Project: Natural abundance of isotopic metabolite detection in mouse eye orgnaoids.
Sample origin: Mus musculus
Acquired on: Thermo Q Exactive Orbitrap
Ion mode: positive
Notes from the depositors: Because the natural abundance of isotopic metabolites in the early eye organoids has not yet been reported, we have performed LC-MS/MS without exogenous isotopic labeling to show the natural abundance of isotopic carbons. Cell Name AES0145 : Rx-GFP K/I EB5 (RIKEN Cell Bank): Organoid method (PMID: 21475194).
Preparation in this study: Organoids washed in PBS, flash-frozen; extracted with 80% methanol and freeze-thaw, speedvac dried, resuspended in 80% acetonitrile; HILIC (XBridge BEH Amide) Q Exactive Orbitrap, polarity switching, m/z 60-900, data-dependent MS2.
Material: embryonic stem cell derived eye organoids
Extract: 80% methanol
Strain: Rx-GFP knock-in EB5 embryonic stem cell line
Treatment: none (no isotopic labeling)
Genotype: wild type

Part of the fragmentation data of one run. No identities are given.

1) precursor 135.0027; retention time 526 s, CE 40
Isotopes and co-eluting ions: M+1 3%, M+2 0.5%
53.775 (58), 58.100 (67), 60.183 (80), 63.300 (56), 65.321 (68), 126.917 (93), 135.003 (100)

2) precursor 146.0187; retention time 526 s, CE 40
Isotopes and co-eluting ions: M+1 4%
93.069 (9), 104.992 (100), 131.158 (9)

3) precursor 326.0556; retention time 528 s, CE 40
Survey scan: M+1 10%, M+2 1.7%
162.050 (100)

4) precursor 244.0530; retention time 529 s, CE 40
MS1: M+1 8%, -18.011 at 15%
162.050 (100)

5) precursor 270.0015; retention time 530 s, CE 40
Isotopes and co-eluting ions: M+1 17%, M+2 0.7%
104.992 (100), 105.996 (48)

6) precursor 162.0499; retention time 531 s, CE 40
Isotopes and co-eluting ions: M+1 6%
111.146 (12), 112.911 (14), 142.976 (14), 162.050 (100)

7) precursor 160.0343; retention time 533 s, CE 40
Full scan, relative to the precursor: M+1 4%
50.899 (5), 73.084 (9), 87.077 (5), 95.960 (7), 101.932 (6), 160.034 (100)

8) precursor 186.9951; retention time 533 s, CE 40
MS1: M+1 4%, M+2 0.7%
65.973 (5), 79.099 (6), 98.962 (6), 104.992 (100), 105.996 (93), 148.153 (5)

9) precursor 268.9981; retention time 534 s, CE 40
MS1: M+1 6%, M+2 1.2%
104.992 (100)

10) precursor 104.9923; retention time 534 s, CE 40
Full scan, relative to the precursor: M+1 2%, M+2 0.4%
65.095 (89), 68.741 (100), 80.447 (92)

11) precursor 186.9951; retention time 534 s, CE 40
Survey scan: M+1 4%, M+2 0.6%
104.992 (100), 148.107 (5)

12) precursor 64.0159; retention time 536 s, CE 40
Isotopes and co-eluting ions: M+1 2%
55.237 (100)

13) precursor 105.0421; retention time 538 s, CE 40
51.029 (87), 68.021 (89), 93.668 (100), 98.537 (88)

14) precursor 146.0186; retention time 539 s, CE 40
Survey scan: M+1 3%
67.876 (9), 68.076 (8), 70.946 (8), 80.149 (8), 86.644 (8), 104.992 (100), 106.684 (9)

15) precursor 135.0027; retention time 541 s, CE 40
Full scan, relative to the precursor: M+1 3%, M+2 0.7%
54.220 (81), 69.292 (78), 79.051 (80), 91.825 (95), 93.922 (97), 94.891 (88), 119.829 (96), 124.685 (100)

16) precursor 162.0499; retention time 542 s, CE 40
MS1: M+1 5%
71.070 (12), 89.024 (13), 144.103 (17), 162.050 (100)

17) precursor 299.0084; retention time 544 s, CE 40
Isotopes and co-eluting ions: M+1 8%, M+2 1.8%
104.992 (4), 135.003 (100), 176.066 (6)

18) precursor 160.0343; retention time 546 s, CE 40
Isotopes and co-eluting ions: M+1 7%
66.594 (7), 75.246 (8), 78.945 (8), 83.118 (7), 99.835 (8), 160.034 (100)

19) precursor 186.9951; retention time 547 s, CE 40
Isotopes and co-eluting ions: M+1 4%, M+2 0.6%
68.865 (5), 87.479 (5), 96.275 (5), 104.992 (100), 107.472 (4), 174.102 (4)

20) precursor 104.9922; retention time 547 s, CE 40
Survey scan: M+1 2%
53.772 (94), 74.876 (99), 81.413 (100), 87.955 (98)

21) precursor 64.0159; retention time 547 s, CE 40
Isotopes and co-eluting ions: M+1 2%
50.395 (79), 50.413 (81), 51.132 (83), 51.837 (89), 52.926 (81), 53.079 (87), 55.496 (99), 55.561 (82), 56.999 (94), 57.498 (90), 57.912 (85), 59.481 (96), 60.346 (99), 61.834 (100)

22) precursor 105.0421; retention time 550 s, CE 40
59.567 (95), 74.637 (83), 77.028 (86), 101.406 (100)

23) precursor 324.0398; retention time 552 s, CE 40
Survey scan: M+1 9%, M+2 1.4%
160.034 (79), 161.038 (100)

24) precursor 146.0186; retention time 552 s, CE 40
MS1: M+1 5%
66.596 (8), 93.602 (7), 99.082 (8), 103.145 (10), 104.992 (100), 127.934 (8)

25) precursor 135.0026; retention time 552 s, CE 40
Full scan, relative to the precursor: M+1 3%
76.320 (46), 80.758 (44), 122.252 (54), 135.002 (100)

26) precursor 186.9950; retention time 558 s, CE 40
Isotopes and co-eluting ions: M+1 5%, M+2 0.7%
104.992 (100)

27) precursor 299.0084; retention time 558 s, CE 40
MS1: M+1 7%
104.992 (4), 135.003 (100), 176.065 (5)

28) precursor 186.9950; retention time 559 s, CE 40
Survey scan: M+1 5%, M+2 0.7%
78.997 (6), 83.101 (6), 95.954 (6), 104.992 (100), 105.996 (93), 114.916 (7), 124.943 (8)

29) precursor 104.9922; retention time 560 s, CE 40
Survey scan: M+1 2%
50.512 (65), 58.054 (74), 63.680 (71), 68.029 (88), 71.393 (73), 82.009 (81), 96.808 (100), 98.454 (92)

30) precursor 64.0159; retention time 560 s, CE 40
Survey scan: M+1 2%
54.437 (100), 60.253 (96), 61.729 (82)

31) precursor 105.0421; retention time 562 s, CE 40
55.038 (74), 86.416 (67), 91.823 (100)

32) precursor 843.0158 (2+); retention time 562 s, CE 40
186.995 (100), 268.998 (56)

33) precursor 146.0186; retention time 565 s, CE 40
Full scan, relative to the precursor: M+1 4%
64.350 (8), 86.253 (7), 93.962 (8), 102.506 (7), 104.992 (100), 111.200 (7)

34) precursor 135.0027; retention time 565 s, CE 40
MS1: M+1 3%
64.763 (36), 69.137 (35), 80.709 (42), 87.204 (40), 112.928 (40), 128.788 (41), 135.003 (100)

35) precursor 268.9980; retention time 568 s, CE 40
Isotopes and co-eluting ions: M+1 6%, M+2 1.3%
104.992 (100)

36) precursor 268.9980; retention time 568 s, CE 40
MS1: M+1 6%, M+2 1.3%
104.992 (100), 105.996 (44)

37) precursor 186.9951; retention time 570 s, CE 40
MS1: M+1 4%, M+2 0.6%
75.099 (5), 90.480 (4), 91.823 (7), 93.606 (4), 104.992 (100), 128.177 (4)

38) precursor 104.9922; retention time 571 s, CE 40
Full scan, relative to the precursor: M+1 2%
71.451 (84), 97.508 (88), 98.986 (100)

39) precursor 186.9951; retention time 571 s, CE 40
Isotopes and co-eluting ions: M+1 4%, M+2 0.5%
80.083 (5), 104.992 (100), 105.996 (87), 160.887 (7)

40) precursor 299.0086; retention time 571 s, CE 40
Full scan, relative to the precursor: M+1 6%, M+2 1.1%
104.992 (4), 135.003 (100)

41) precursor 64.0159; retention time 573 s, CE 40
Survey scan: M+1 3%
55.951 (92), 60.411 (100)

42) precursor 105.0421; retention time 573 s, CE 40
50.103 (71), 59.785 (86), 60.009 (87), 64.016 (100), 67.647 (78), 94.363 (94)

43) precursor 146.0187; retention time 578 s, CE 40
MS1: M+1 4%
52.784 (8), 71.939 (9), 80.155 (9), 104.992 (100), 112.520 (12)

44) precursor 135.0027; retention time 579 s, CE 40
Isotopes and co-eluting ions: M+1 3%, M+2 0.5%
70.591 (50), 74.128 (54), 74.206 (54), 90.767 (57), 91.825 (96), 104.590 (54), 117.210 (53), 124.983 (57), 135.002 (100)

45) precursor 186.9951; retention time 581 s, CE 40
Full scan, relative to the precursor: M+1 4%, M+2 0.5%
64.175 (4), 81.301 (4), 81.936 (4), 87.481 (4), 99.657 (5), 104.992 (100), 119.460 (4)

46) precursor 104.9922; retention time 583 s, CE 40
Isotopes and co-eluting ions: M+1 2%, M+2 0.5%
56.279 (48), 57.741 (49), 59.547 (63), 60.915 (46), 62.033 (46), 91.823 (100)

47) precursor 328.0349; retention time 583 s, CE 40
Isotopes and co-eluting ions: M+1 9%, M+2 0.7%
62.982 (15), 120.003 (67), 164.029 (100)

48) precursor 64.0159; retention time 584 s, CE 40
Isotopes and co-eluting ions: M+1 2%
52.124 (90), 55.571 (100), 57.201 (93), 59.638 (95), 59.921 (94), 61.965 (97)

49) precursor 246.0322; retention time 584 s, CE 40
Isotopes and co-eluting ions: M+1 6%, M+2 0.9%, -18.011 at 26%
62.982 (22), 120.003 (85), 164.029 (100)

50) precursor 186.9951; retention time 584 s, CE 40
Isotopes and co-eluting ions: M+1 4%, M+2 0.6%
54.965 (6), 88.866 (6), 104.992 (100), 105.996 (79), 184.819 (7)

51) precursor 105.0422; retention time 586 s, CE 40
50.381 (90), 83.951 (100)

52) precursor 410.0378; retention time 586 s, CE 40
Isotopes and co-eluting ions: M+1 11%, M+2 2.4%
62.982 (4), 120.003 (31), 164.029 (100)

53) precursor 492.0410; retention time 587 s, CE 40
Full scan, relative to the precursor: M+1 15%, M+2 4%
62.982 (4), 120.003 (28), 164.029 (100)

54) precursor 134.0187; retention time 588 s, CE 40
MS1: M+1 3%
75.928 (24), 105.092 (31), 134.019 (100)

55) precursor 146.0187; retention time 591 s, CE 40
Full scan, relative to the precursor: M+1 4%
60.138 (10), 63.258 (11), 66.901 (10), 69.172 (11), 92.361 (10), 104.992 (100), 109.645 (12)

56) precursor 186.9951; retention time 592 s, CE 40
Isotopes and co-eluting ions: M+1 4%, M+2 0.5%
54.116 (4), 79.799 (4), 89.163 (5), 97.744 (5), 99.900 (5), 104.992 (100), 141.347 (4), 172.911 (5)

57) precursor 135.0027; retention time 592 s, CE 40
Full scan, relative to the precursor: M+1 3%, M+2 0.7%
57.327 (41), 82.849 (48), 86.146 (46), 127.358 (56), 135.003 (100)

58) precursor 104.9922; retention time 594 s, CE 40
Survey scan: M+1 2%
53.139 (72), 75.145 (97), 78.762 (76), 79.184 (89), 100.400 (100)

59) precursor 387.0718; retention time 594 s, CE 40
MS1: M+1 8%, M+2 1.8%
62.982 (7), 120.003 (39), 164.029 (100)

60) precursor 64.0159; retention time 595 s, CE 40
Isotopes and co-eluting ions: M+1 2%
55.364 (100), 59.759 (99), 61.761 (98)

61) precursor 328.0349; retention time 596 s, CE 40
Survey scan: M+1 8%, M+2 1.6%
62.982 (15), 120.003 (66), 164.029 (100)

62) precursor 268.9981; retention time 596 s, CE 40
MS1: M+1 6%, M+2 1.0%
104.992 (100), 105.996 (52)

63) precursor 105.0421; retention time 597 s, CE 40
57.801 (100), 59.968 (100), 69.456 (96)

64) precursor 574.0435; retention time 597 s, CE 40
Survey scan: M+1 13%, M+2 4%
120.003 (15), 164.029 (100)

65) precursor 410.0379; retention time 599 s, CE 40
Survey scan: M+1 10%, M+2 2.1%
62.982 (4), 120.003 (29), 164.029 (100)

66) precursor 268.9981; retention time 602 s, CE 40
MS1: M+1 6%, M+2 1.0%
104.992 (100)

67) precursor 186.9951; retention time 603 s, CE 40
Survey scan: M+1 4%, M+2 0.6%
67.226 (4), 73.715 (4), 104.992 (100), 139.372 (4), 181.410 (5)

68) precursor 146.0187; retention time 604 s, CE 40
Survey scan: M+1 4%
50.018 (9), 72.081 (12), 82.065 (11), 104.992 (100)

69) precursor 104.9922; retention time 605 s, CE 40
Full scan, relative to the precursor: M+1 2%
70.344 (100), 83.989 (98)

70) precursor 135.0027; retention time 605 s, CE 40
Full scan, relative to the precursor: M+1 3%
56.502 (34), 70.289 (38), 71.017 (38), 71.107 (39), 127.546 (39), 135.003 (100)

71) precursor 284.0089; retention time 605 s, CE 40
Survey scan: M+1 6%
120.003 (100)

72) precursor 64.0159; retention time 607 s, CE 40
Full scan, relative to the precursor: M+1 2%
50.771 (81), 51.813 (92), 55.273 (82), 55.384 (100), 55.539 (85), 56.753 (90)

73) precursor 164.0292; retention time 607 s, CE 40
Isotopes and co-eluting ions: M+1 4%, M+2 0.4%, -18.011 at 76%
62.982 (100), 120.003 (82), 164.029 (26)

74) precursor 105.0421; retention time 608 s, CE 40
57.731 (89), 86.127 (100)

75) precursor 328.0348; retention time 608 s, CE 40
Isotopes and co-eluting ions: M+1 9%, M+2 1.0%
62.982 (17), 120.003 (67), 164.029 (100)

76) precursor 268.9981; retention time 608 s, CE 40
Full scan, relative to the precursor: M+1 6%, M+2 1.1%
104.992 (100), 105.996 (50)

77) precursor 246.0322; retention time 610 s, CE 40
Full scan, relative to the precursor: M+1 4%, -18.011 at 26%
62.982 (21), 120.003 (85), 164.029 (100)

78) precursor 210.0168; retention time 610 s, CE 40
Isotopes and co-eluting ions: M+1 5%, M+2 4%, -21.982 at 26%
118.995 (48), 146.019 (100)

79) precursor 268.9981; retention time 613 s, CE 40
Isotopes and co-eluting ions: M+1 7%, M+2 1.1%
104.992 (100)

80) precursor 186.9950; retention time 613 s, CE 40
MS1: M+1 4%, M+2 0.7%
60.064 (7), 104.992 (100), 105.996 (81), 106.045 (6), 124.037 (22)

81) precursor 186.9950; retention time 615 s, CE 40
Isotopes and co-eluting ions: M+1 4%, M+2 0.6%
104.992 (100)

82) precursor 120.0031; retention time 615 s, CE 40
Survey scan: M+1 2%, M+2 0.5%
56.050 (45), 73.035 (12), 74.060 (100), 102.055 (21), 120.003 (35)

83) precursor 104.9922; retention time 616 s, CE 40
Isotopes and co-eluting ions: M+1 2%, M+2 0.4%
53.248 (82), 66.257 (100), 77.807 (96), 78.031 (90)

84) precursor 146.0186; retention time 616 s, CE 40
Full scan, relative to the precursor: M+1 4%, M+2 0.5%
57.034 (12), 68.019 (9), 72.673 (9), 91.824 (13), 104.992 (100), 131.204 (10)

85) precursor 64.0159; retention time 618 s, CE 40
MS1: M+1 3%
50.979 (100), 51.553 (93)

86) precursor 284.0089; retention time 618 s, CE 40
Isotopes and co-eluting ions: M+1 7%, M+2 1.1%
120.003 (100)

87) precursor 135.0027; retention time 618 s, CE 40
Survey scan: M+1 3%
63.023 (37), 75.004 (34), 98.088 (40), 117.151 (40), 135.003 (100)

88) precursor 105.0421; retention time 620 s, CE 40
60.217 (87), 73.270 (85), 77.454 (97), 90.744 (100), 100.508 (95)

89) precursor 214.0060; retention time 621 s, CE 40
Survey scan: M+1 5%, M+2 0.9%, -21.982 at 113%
62.982 (6), 72.055 (5), 134.943 (5), 195.996 (8), 214.006 (100)

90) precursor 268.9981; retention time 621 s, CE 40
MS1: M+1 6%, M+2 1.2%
104.992 (100), 105.996 (42)

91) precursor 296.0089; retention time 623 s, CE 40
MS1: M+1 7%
104.107 (6), 214.006 (100)
